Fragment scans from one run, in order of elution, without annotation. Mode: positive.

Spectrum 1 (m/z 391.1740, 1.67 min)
**Dominant [33-100%]** 233.071
**Intermediate [8-33%]** 389.185, 327.169, 320.119, 305.032, 303.266, 303.061, 302.681, 302.095, 265.265, 234.080, 233.014, 213.078, 187.041, 181.075, 180.082
**Minor [0-8%]** 389.092, 303.157, 243.278

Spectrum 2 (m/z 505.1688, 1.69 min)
**Dominant [33-100%]** 505.169, 337.078, 261.104, 233.070
**Intermediate [8-33%]** 437.070, 382.969, 351.067, 347.184, 343.097, 337.114, 319.203, 288.001, 281.182, 277.097, 267.123, 265.131, 262.119, 215.015, 205.010, 182.076, 160.095
**Minor [0-8%]** 297.735, 295.104, 294.854

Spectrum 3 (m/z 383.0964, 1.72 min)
**Dominant [33-100%]** 381.258, 381.226, 381.133, 360.241, 331.192, 321.208, 313.188, 275.101, 245.099, 245.067, 237.008, 209.079, 157.069, 145.031, 128.098, 125.065
**Intermediate [8-33%]** 373.246, 363.254, 362.991, 332.185, 330.208, 314.150, 311.038, 307.829, 307.084, 302.105, 279.068, 275.229, 244.993, 241.115, 236.075, 227.119, 225.083, 103.030

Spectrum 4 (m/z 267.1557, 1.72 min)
**Dominant [33-100%]** 249.139, 249.124, 245.009, 208.009, 207.086, 195.080, 99.041

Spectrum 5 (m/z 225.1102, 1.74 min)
**Dominant [33-100%]** 225.110
**Intermediate [8-33%]** 221.034, 220.994, 207.040, 191.128, 183.057, 163.117, 127.071
**Minor [0-8%]** 149.092

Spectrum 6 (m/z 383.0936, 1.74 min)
**Dominant [33-100%]** 381.072, 360.254, 347.137, 331.189, 315.088, 285.066, 265.250, 261.060, 247.078, 242.987, 238.043, 235.040, 231.032, 229.076, 225.113, 223.095, 221.047, 220.944, 211.104, 198.007, 151.079, 105.031
**Intermediate [8-33%]** 378.751

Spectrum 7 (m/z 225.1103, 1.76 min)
**Dominant [33-100%]** 225.113
**Intermediate [8-33%]** 209.123, 208.063, 179.144, 165.026, 123.078
**Minor [0-8%]** 223.102

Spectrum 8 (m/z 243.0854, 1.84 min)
**Dominant [33-100%]** 243.083
**Intermediate [8-33%]** 233.070, 220.982, 219.029, 207.053, 196.976, 195.064, 194.012, 193.051, 181.047, 180.069, 175.050, 165.041, 155.077, 155.056, 151.075, 133.100, 99.077
**Minor [0-8%]** 125.099

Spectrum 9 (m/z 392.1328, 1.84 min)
**Dominant [33-100%]** 304.087, 303.088, 233.078
**Intermediate [8-33%]** 390.253, 377.301, 357.228, 339.234, 337.209, 291.232, 291.092, 286.065, 262.025, 261.093, 249.056, 236.092, 229.156, 211.048, 165.049, 165.035, 163.035, 151.039, 151.002, 149.047, 149.006, 139.112, 139.044, 131.071, 113.135
**Minor [0-8%]** 390.142, 319.269

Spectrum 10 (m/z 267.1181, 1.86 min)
**Dominant [33-100%]** 267.114
**Intermediate [8-33%]** 265.141, 249.150, 227.094, 223.048, 209.071, 179.110
**Minor [0-8%]** 248.094, 234.993

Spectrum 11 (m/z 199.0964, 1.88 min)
**Dominant [33-100%]** 199.094
**Intermediate [8-33%]** 183.109, 182.129, 181.168, 181.084, 165.084, 153.087, 130.099, 121.040, 109.059, 107.087
**Minor [0-8%]** 141.056, 140.047, 99.961

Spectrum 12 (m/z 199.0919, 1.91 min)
**Dominant [33-100%]** 199.093
**Intermediate [8-33%]** 183.095, 181.083, 151.038
**Minor [0-8%]** 182.152, 181.057, 148.983, 141.094, 139.115, 99.049

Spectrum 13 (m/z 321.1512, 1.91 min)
**Dominant [33-100%]** 321.153, 303.141
**Intermediate [8-33%]** 303.075, 223.152, 204.101, 183.141, 147.050, 139.038
**Minor [0-8%]** 319.106, 317.186, 313.287, 304.140, 277.150, 230.024, 228.937, 171.051

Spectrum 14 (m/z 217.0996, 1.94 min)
**Dominant [33-100%]** 201.101, 199.086, 183.103
**Intermediate [8-33%]** 200.165, 200.115, 184.103, 176.067, 165.092, 144.068, 139.040, 117.066

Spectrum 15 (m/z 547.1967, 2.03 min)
**Dominant [33-100%]** 337.104
**Intermediate [8-33%]** 338.104, 233.078
**Minor [0-8%]** 545.324, 545.239, 524.966, 450.176, 379.083, 369.133, 366.140, 357.132, 340.177, 340.096, 339.110, 337.856, 337.007, 336.946, 336.900, 336.093, 307.130, 303.103, 291.080, 291.025, 285.979, 283.038, 277.008, 275.080, 261.100, 257.144, 239.063, 233.961, 233.932, 233.017, 214.110, 197.095, 129.085

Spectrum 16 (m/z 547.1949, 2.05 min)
**Dominant [33-100%]** 337.102
**Intermediate [8-33%]** 338.103, 337.035, 233.076
**Minor [0-8%]** 445.144, 381.110, 367.129, 365.133, 359.227, 358.985, 339.114, 339.087, 338.031, 337.171, 336.997, 334.398, 330.947, 325.061, 324.844, 303.013, 292.090, 291.089, 275.120, 273.078, 259.045, 255.101, 239.003, 233.111, 225.058, 221.993, 217.092, 203.018, 140.054

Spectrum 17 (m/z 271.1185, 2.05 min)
**Dominant [33-100%]** 271.118
**Intermediate [8-33%]** 253.017, 252.980, 249.078, 249.041, 235.103, 228.080, 217.084, 217.030, 210.074, 209.116, 203.038, 184.061, 181.047, 179.074, 174.099, 155.101, 139.034, 127.040, 97.026
**Minor [0-8%]** 243.037

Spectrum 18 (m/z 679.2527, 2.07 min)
**Dominant [33-100%]** 365.136, 337.105
**Intermediate [8-33%]** 366.135
**Minor [0-8%]** 467.191, 467.090, 366.066, 363.112, 340.112, 338.103, 337.036, 336.141, 242.127, 225.110, 164.044

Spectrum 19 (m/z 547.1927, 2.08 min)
**Dominant [33-100%]** 337.104
**Intermediate [8-33%]** 338.108, 337.053
**Minor [0-8%]** 483.155, 431.949, 393.055, 384.924, 384.117, 365.142, 365.035, 363.190, 360.888, 355.234, 355.186, 349.135, 344.138, 344.054, 339.111, 335.168, 295.052, 294.030, 287.136, 283.149, 282.080, 261.108, 259.046, 238.998, 237.103, 234.023, 233.078, 208.099, 184.064, 181.024, 172.963, 137.009, 116.968

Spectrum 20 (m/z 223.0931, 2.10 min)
**Dominant [33-100%]** 223.093
**Minor [0-8%]** 221.089, 207.102, 206.082, 204.009, 187.109, 177.049, 151.026

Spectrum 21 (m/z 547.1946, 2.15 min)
**Dominant [33-100%]** 337.104
**Intermediate [8-33%]** 338.111, 233.083
**Minor [0-8%]** 528.127, 509.167, 449.202, 367.184, 366.142, 365.133, 349.155, 349.130, 339.083, 338.019, 337.019, 336.959, 333.234, 310.129, 305.196, 300.092, 292.089, 291.062, 283.161, 261.108, 242.087, 190.049, 185.086, 146.931, 99.083

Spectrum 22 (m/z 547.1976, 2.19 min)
**Dominant [33-100%]** 337.103
**Intermediate [8-33%]** 338.104, 233.082, 233.057
**Minor [0-8%]** 533.190, 517.146, 423.031, 382.051, 369.142, 365.127, 357.057, 339.114, 338.050, 337.924, 336.978, 327.135, 325.175, 325.051, 317.110, 317.039, 316.004, 314.238, 314.114, 305.072, 303.092, 297.064, 296.126, 292.021, 283.126, 252.009, 235.129, 231.053, 201.002, 191.080, 185.045, 152.107

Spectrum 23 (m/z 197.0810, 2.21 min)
**Dominant [33-100%]** 181.088, 152.043, 151.036, 125.058
**Intermediate [8-33%]** 191.023, 179.096, 179.069, 179.028, 169.044, 165.055, 154.046, 139.061, 95.052
**Minor [0-8%]** 174.995, 151.075

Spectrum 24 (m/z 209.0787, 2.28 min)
**Dominant [33-100%]** 209.078
**Intermediate [8-33%]** 149.058, 95.031
**Minor [0-8%]** 194.050, 162.129, 149.087, 105.037, 105.020, 99.045, 95.086, 87.035

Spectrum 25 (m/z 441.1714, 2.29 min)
**Dominant [33-100%]** 441.171
**Intermediate [8-33%]** 251.127, 239.066, 234.084, 233.076
**Minor [0-8%]** 439.228, 426.246, 423.142, 389.275, 383.258, 377.115, 357.120, 341.107, 329.179, 311.084, 310.142, 285.158, 283.147, 281.093, 270.026, 261.078, 257.090, 249.058, 243.071, 241.049, 239.103, 221.093, 219.050, 211.069, 206.051, 204.074, 201.034, 197.118, 176.102, 141.057, 137.063

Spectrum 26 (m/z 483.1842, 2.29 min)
**Dominant [33-100%]** 483.183, 481.170
**Intermediate [8-33%]** 283.153, 265.081, 252.134, 251.123, 215.110
**Minor [0-8%]** 481.262, 481.034, 477.226, 327.094, 313.065, 303.077, 293.095, 289.050, 287.061, 285.114, 283.010, 267.102, 265.993, 257.134, 247.007, 243.051, 241.140, 225.966, 211.090, 177.057, 171.116, 170.079, 166.054, 163.077, 163.035, 161.096, 159.069, 153.075, 151.043

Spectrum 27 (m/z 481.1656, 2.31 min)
**Dominant [33-100%]** 481.172, 251.124
**Intermediate [8-33%]** 365.152, 317.081, 301.111, 267.129, 267.081, 252.125, 225.143, 200.077, 177.046
**Minor [0-8%]** 443.054, 421.227, 399.070, 386.243, 385.132, 377.102, 344.992, 322.140, 315.114, 301.059, 299.119, 282.147, 261.164, 261.109, 258.008, 243.055, 235.093, 233.088, 211.101, 198.058, 194.083, 189.039, 185.084, 176.099, 169.120

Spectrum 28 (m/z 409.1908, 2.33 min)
**Dominant [33-100%]** 409.186
**Intermediate [8-33%]** 391.193
**Minor [0-8%]** 407.187, 392.184, 392.114, 386.950, 385.097, 384.009, 381.008, 375.095, 369.074, 367.056, 365.142, 340.211, 333.147, 332.270, 302.029, 294.181, 291.094, 278.063, 277.206, 265.067, 249.104, 241.128, 239.090, 239.065, 237.983, 235.087, 233.101, 229.122, 228.127, 221.048, 189.130, 183.056, 167.072, 145.055

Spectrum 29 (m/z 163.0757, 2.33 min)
**Dominant [33-100%]** 106.035, 105.030
**Intermediate [8-33%]** 109.100

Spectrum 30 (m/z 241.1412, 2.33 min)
**Dominant [33-100%]** 241.141
**Intermediate [8-33%]** 223.137, 181.094, 174.960, 167.113, 159.079
**Minor [0-8%]** 236.994, 225.153, 223.096, 207.123, 207.105, 178.050, 172.027, 164.078, 163.991, 161.067, 153.099, 153.074, 151.068, 138.092, 136.848

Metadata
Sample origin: Homo sapiens
MS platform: maXis
Study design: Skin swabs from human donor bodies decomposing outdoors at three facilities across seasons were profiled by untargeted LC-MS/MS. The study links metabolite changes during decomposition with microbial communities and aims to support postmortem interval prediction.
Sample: treatment: decomposition of donor body outdoors; clinical group: deceased; method: reverse phase C18, positive ESI, maXis II; material: skin swab; extract: 80% methanol
Title: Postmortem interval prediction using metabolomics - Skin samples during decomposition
